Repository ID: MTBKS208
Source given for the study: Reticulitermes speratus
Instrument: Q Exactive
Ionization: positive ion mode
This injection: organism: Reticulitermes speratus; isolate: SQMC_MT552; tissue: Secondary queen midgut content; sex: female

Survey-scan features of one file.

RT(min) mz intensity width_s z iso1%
8.95 264.2533 3.3e5 10 1 13
8.97 400.3058 3.5e5 10 1 23
8.97 356.2794 2.2e5 10 1 25
9.18 237.0913 1.7e5 1469 - -
9.38 328.9151 2.6e5 15 - -
9.38 360.9904 2.3e5 717 - -
9.38 289.9900 1.9e5 755 - -
9.38 330.9156 1.4e5 86 - -
10.04 403.2326 2.1e5 10 1 15
10.56 312.9429 1.4e5 668 - -
10.88 372.3473 1.8e5 10 1 18
11.28 471.3794 2.1e5 9 1 34
11.62 283.2056 1.3e5 13 1 30
12.05 278.2478 2.7e5 12 1 20
12.15 471.3794 1.3e5 10 - -
12.23 506.2881 3.6e5 11 1 29
12.27 301.2163 1.5e5 11 1 27
12.49 278.2478 1.4e5 11 1 19
12.82 426.3577 1.8e5 12 1 25
13.65 522.3558 8.0e5 14 1 33
14.12 336.3260 7.2e5 12 1 21
14.12 480.3086 5.1e5 12 1 24
14.19 228.1958 2.4e5 14 1 16
14.19 432.2956 1.8e5 21 1 27
14.38 412.3786 1.8e5 9 1 31
14.54 352.3210 6.6e5 13 1 23
14.57 522.3558 5.5e5 18 1 29
14.78 280.2635 1.8e6 12 1 19
14.78 263.2369 1.8e5 12 1 17
15.01 480.3087 3.2e5 14 1 24
15.16 508.3037 5.5e5 11 1 23
15.86 372.2566 1.5e5 10 1 20
15.86 285.2212 1.5e5 10 1 18
16.53 654.3326 3.3e7 8 1 37
16.53 637.3053 6.7e6 8 1 37
16.53 675.2616 2.6e6 8 1 38
16.53 682.3636 2.0e6 10 1 40
16.53 697.3634 1.6e6 10 1 38
16.53 659.2875 1.4e6 8 1 34
16.53 700.3148 5.0e5 10 1 48
16.53 581.2445 1.5e5 8 - -
16.57 668.3480 2.0e5 12 1 36
16.57 452.2029 1.6e5 1340 1 29
16.89 256.2634 2.5e5 12 1 18
17.12 435.3947 2.4e5 10 1 37
17.32 354.3366 4.7e5 10 1 21
17.32 460.3998 3.4e5 10 1 30
17.67 354.3366 7.1e5 10 1 25
17.67 676.4553 3.2e5 51 1 41
17.67 336.3261 3.1e5 10 1 23
17.67 376.3186 1.4e5 10 1 23
17.91 282.2791 5.3e6 10 1 17
17.91 563.5514 2.6e5 9 1 44
18.12 524.3715 2.0e5 19 1 30
18.25 634.4083 1.5e5 46 - -
19.08 394.2166 1.3e5 10 1 26
19.10 308.2946 1.7e5 10 1 21
19.38 256.2271 8.4e5 10 1 19
19.62 228.1959 3.2e7 12 1 15
19.62 424.2824 9.3e6 13 1 24
19.62 408.3084 6.7e6 13 1 27
19.62 771.6465 3.6e6 10 1 54
19.62 271.2267 2.6e6 10 1 22
19.62 250.1777 1.1e6 13 1 11
19.62 793.6284 9.5e5 10 1 46
19.62 243.1954 7.3e5 13 1 14
19.62 368.3160 7.0e5 10 1 25
19.62 227.2120 6.8e5 10 1 16
19.62 417.3687 4.3e5 12 1 31
19.62 229.1799 2.6e5 11 - -
19.62 266.1726 2.1e5 12 - -
19.62 511.3276 2.0e5 21 2 56
19.62 489.8162 2.0e5 15 - -
19.62 423.2751 1.4e5 13 2 51
19.62 445.7899 1.3e5 34 2 71
19.65 431.3844 6.7e6 12 1 27
19.65 244.1907 2.5e6 12 1 15
19.65 226.1803 2.4e6 12 1 17
19.65 386.3264 1.1e6 12 1 25
19.65 270.2427 9.7e5 12 1 21
19.65 242.2114 8.5e5 12 1 13
19.65 269.2110 3.8e5 12 - -
19.65 266.1517 3.6e5 13 - -
19.65 228.2076 2.0e5 10 - -
19.65 387.1702 1.6e5 8 - -
19.65 229.1935 1.5e5 10 - -
19.65 362.3030 1.4e5 13 - -
19.68 403.3533 1.6e5 12 - -
20.15 338.3417 1.7e5 67 - -
20.23 384.3472 2.6e5 67 1 33
20.44 256.2271 9.9e5 11 1 16
20.44 272.2220 3.2e5 11 1 16
20.44 254.2115 1.7e5 11 1 15
20.64 334.3103 3.6e5 14 1 24
20.71 325.2921 1.5e5 120 - -
20.74 250.1777 8.9e5 14 1 15
20.74 243.1955 4.7e5 12 - -
20.74 340.3209 3.1e5 12 - -
20.74 362.3031 2.2e5 12 - -
20.74 445.7902 1.6e5 14 - -
